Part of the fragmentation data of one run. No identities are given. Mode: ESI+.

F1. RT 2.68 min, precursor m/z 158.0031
78.997 [9]  97.008 [40]  100.076 [3]  106.992 [50]  115.047 [3]  120.024 [1]  124.052 [1]  125.003 [100]  130.008 [2]  148.019 [3]  158.003 [2]

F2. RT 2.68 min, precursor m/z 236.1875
75.091 [100]  76.094 [48]  86.097 [2]  87.100 [7]  88.103 [12]  89.107 [13]  90.110 [6]  91.113 [2]  118.077 [2]  119.081 [3]  120.084 [2]  132.102 [2]  133.106 [3]  134.109 [10]  135.112 [13]  136.115 [5]  137.119 [2]  144.103 [3]  176.108 [3]  189.178 [4]  190.085 [6]  190.182 [4]  192.102 [2]  204.102 [2]  204.124 [4]  218.081 [16]  218.117 [7]  236.187 [20]

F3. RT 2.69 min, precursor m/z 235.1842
75.091 [100]  76.094 [14]  86.097 [4]  87.100 [10]  88.103 [14]  89.107 [10]  90.110 [5]  119.080 [3]  132.102 [4]  133.106 [8]  134.109 [14]  135.112 [10]  136.115 [5]  142.096 [4]  143.099 [6]  144.102 [3]  145.101 [3]  175.075 [3]  175.124 [3]  188.175 [4]  189.089 [3]  189.103 [5]  189.178 [8]  191.119 [3]  217.063 [3]  217.098 [50]  217.133 [13]  235.184 [44]

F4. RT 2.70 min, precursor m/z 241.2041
75.091 [56]  76.094 [100]  90.110 [4]  91.113 [4]  137.119 [5]  138.122 [5]  194.195 [2]  241.204 [10]

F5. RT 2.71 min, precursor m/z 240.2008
75.091 [100]  76.094 [80]  89.106 [2]  90.110 [5]  91.113 [3]  136.115 [4]  137.119 [7]  138.122 [2]  193.192 [3]  240.200 [13]

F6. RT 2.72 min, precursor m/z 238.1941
75.091 [100]  76.094 [39]  88.103 [3]  89.107 [7]  90.110 [8]  91.113 [4]  120.084 [3]  121.088 [1]  134.109 [1]  135.112 [4]  136.115 [6]  137.119 [3]  174.092 [1]  174.128 [1]  178.086 [1]  191.185 [3]  192.102 [3]  192.138 [2]  192.189 [2]  202.087 [1]  220.025 [2]  220.061 [1]  220.095 [4]  220.134 [2]  238.198 [6]

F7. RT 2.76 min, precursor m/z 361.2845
76.095 [13]  88.094 [4]  90.110 [48]  91.113 [100]  93.070 [3]  97.065 [4]  125.060 [3]  128.108 [3]  135.080 [4]  159.081 [3]  163.075 [3]  177.090 [3]  185.097 [3]  189.091 [3]  191.070 [4]  192.144 [3]  209.151 [3]  209.214 [41]  210.154 [6]  210.217 [19]  224.169 [6]  238.213 [13]  239.152 [8]  280.088 [4]  317.152 [4]  326.094 [6]  326.129 [5]  343.129 [4]

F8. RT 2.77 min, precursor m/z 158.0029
78.997 [9]  97.008 [41]  100.076 [2]  106.992 [49]  125.003 [100]  130.008 [2]  148.018 [3]  158.003 [2]

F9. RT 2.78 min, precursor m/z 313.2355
75.091 [5]  76.094 [7]  89.098 [4]  89.106 [13]  90.110 [49]  91.113 [59]  120.084 [51]  121.087 [93]  147.123 [29]  148.126 [30]  164.157 [41]  165.160 [34]  175.075 [4]  176.120 [25]  177.124 [20]  193.156 [11]  194.159 [6]  207.207 [8]  208.211 [8]  239.188 [100]  240.192 [27]  250.108 [6]  268.118 [5]  278.103 [5]  295.082 [4]  295.128 [12]  296.109 [7]  313.235 [20]

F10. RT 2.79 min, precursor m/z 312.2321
89.107 [31]  90.110 [61]  91.113 [53]  119.081 [19]  120.084 [76]  121.087 [62]  146.119 [14]  147.122 [39]  148.126 [21]  163.154 [28]  164.157 [41]  165.161 [14]  175.117 [18]  176.121 [30]  177.124 [10]  193.155 [7]  204.102 [7]  207.208 [8]  220.098 [9]  238.185 [100]  239.188 [63]  248.091 [15]  252.082 [7]  266.103 [15]  276.087 [7]  294.098 [23]  294.136 [11]  295.128 [18]

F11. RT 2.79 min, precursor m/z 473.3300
75.091 [35]  76.094 [65]  120.084 [46]  121.087 [65]  146.119 [15]  147.122 [56]  148.126 [43]  175.117 [25]  176.121 [79]  176.158 [14]  177.124 [67]  177.160 [41]  178.164 [27]  194.131 [38]  195.135 [25]  205.157 [13]  206.159 [31]  207.162 [16]  261.192 [24]  262.195 [25]  279.203 [75]  280.206 [86]  281.209 [27]  324.252 [27]  325.256 [24]  353.250 [100]  354.253 [65]  473.329 [60]

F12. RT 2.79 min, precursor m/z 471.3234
75.091 [66]  76.094 [56]  119.081 [26]  120.084 [62]  121.087 [36]  146.119 [50]  147.123 [54]  148.125 [36]  174.114 [31]  175.117 [84]  176.121 [81]  176.157 [41]  177.124 [25]  177.160 [27]  193.128 [34]  194.131 [44]  205.156 [39]  260.190 [32]  261.192 [23]  277.196 [28]  278.200 [76]  279.203 [71]  280.206 [27]  323.248 [27]  351.243 [68]  352.247 [100]  353.250 [48]  471.323 [71]

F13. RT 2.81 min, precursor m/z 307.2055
76.094 [3]  88.103 [8]  89.107 [51]  90.110 [100]  91.113 [61]  141.093 [2]  142.096 [9]  143.099 [7]  144.112 [2]  171.074 [3]  172.078 [6]  173.082 [4]  173.111 [2]  188.101 [5]  189.105 [14]  190.108 [9]  191.110 [2]  201.091 [2]  234.171 [6]  235.174 [4]  245.129 [3]  260.197 [2]  261.122 [3]  272.090 [2]  289.118 [7]  289.154 [4]  290.103 [2]  307.208 [16]

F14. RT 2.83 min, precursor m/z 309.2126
76.094 [2]  88.103 [2]  89.107 [2]  90.110 [52]  91.113 [100]  124.076 [2]  143.099 [7]  144.103 [7]  146.119 [1]  148.076 [2]  173.082 [6]  174.084 [4]  175.116 [1]  190.087 [3]  190.108 [14]  191.111 [10]  235.175 [3]  236.178 [4]  237.181 [2]  262.204 [2]  263.101 [2]  263.141 [2]  273.123 [5]  277.118 [2]  291.097 [4]  291.134 [10]  292.119 [2]  309.216 [6]

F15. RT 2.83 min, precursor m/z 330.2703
87.091 [2]  90.110 [53]  91.113 [100]  121.088 [5]  122.071 [3]  123.079 [4]  139.098 [2]  164.120 [8]  181.155 [4]  193.120 [5]  209.214 [53]  210.217 [20]  211.165 [7]  212.170 [3]  238.213 [17]  239.216 [5]  240.192 [8]  249.076 [2]  249.111 [2]  253.109 [2]  266.103 [2]  277.107 [4]  288.154 [2]  295.082 [3]  295.117 [5]  312.106 [3]  313.092 [3]  313.129 [3]

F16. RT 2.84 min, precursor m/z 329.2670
89.098 [4]  89.107 [19]  90.110 [95]  91.113 [100]  120.084 [6]  121.087 [8]  159.080 [4]  163.117 [14]  164.121 [10]  177.091 [5]  180.152 [6]  181.155 [5]  191.070 [4]  192.117 [10]  193.119 [6]  208.211 [54]  209.214 [44]  210.162 [6]  210.218 [6]  211.166 [10]  237.209 [17]  238.212 [12]  239.189 [23]  240.192 [5]  247.097 [7]  275.090 [4]  293.103 [6]  312.109 [5]

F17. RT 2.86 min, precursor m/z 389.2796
75.091 [4]  76.094 [6]  87.091 [4]  88.094 [18]  89.098 [26]  89.106 [17]  90.110 [95]  91.113 [100]  106.124 [3]  133.116 [10]  134.064 [3]  134.119 [39]  135.122 [32]  152.074 [8]  153.077 [9]  194.167 [5]  195.171 [6]  206.195 [4]  207.199 [5]  208.211 [42]  209.214 [48]  210.218 [13]  237.210 [14]  238.212 [17]  252.219 [4]  270.175 [8]  271.179 [11]  354.125 [3]

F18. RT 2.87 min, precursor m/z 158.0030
78.997 [10]  97.008 [41]  106.992 [50]  120.024 [1]  125.003 [100]  126.091 [1]  130.008 [2]  148.018 [3]  158.003 [2]

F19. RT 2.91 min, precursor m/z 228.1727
83.086 [4]  84.089 [4]  100.112 [100]  101.115 [94]  117.139 [2]  118.142 [1]  139.086 [1]  140.090 [1]  210.168 [58]

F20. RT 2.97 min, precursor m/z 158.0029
78.997 [9]  97.008 [40]  97.065 [4]  106.992 [51]  125.003 [100]  130.008 [2]  141.091 [4]  148.018 [2]  158.003 [2]

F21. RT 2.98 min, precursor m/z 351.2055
87.100 [15]  88.103 [34]  89.043 [11]  89.107 [22]  90.110 [14]  128.081 [11]  171.095 [11]  187.099 [19]  188.102 [64]  189.105 [77]  190.109 [43]  191.112 [14]  216.098 [19]  217.101 [37]  218.104 [25]  233.168 [38]  234.172 [73]  235.175 [42]  273.154 [24]  274.156 [11]  301.118 [11]  305.109 [13]  316.168 [43]  319.129 [61]  333.104 [23]  333.144 [28]  333.190 [22]  351.201 [100]

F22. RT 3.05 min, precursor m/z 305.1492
76.094 [1]  90.110 [2]  91.113 [2]  114.091 [1]  122.071 [1]  155.094 [100]  156.098 [77]  277.113 [2]  287.139 [2]  305.152 [22]

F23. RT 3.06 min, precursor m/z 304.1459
76.095 [2]  88.103 [2]  89.107 [2]  90.110 [3]  91.113 [4]  111.044 [2]  114.091 [23]  125.098 [2]  126.101 [2]  128.071 [3]  134.119 [2]  154.091 [52]  155.094 [100]  156.098 [32]  177.091 [2]  181.086 [2]  190.122 [8]  205.086 [2]  223.097 [2]  233.080 [2]  242.138 [7]  251.091 [3]  257.113 [2]  259.166 [9]  269.102 [5]  286.147 [2]  287.111 [2]  287.139 [2]

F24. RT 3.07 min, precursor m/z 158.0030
78.997 [10]  95.086 [4]  97.008 [41]  106.992 [51]  120.024 [1]  125.003 [100]  130.008 [2]  148.019 [2]  158.003 [2]

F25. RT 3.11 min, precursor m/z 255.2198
76.095 [3]  88.039 [2]  89.107 [29]  90.110 [100]  91.113 [67]  97.065 [2]  119.086 [2]  121.065 [2]  134.119 [2]  135.123 [3]  137.119 [4]  138.122 [2]  149.060 [2]  149.096 [2]  163.076 [2]  165.092 [2]  177.091 [2]  191.071 [2]  191.106 [3]  194.081 [2]  208.211 [4]  209.082 [2]  210.112 [2]  219.101 [2]  237.075 [2]  237.113 [2]  238.108 [2]  255.220 [14]

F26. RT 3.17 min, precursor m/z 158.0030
78.997 [10]  95.086 [2]  97.008 [40]  106.992 [51]  125.003 [100]  130.008 [2]  148.018 [2]  158.003 [2]

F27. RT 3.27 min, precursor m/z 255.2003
86.032 [7]  87.035 [40]  87.044 [7]  88.039 [83]  89.042 [50]  91.113 [33]  107.085 [4]  121.101 [3]  123.080 [3]  135.080 [4]  139.075 [4]  149.059 [3]  149.119 [3]  163.075 [4]  177.091 [4]  191.070 [5]  191.106 [4]  193.117 [13]  194.120 [17]  195.065 [3]  195.123 [4]  209.080 [5]  219.101 [4]  237.075 [3]  237.112 [3]  237.125 [3]  238.107 [6]  255.200 [100]

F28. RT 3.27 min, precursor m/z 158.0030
78.997 [9]  97.008 [43]  106.992 [49]  125.003 [100]  130.008 [2]  140.053 [13]  148.018 [3]  158.003 [3]

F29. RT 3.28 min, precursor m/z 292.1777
155.119 [100]  156.122 [55]  215.158 [1]  260.152 [3]

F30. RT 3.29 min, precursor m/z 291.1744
90.110 [1]  91.113 [2]  121.065 [2]  124.076 [3]  150.055 [3]  154.115 [92]  155.119 [100]  156.122 [24]  198.128 [1]  214.155 [5]  228.102 [1]  230.118 [1]  245.131 [1]  246.113 [1]  256.096 [1]  259.148 [13]  273.124 [4]  273.160 [1]  274.108 [4]  291.174 [21]

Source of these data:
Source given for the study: environmental samples
Acquired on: Q Exactive
Sample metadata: extract: PPL solid-phase extraction, methanol eluate; material: seawater dissolved organic matter extract; setting: dark incubation experiment; time: initial
Dataset: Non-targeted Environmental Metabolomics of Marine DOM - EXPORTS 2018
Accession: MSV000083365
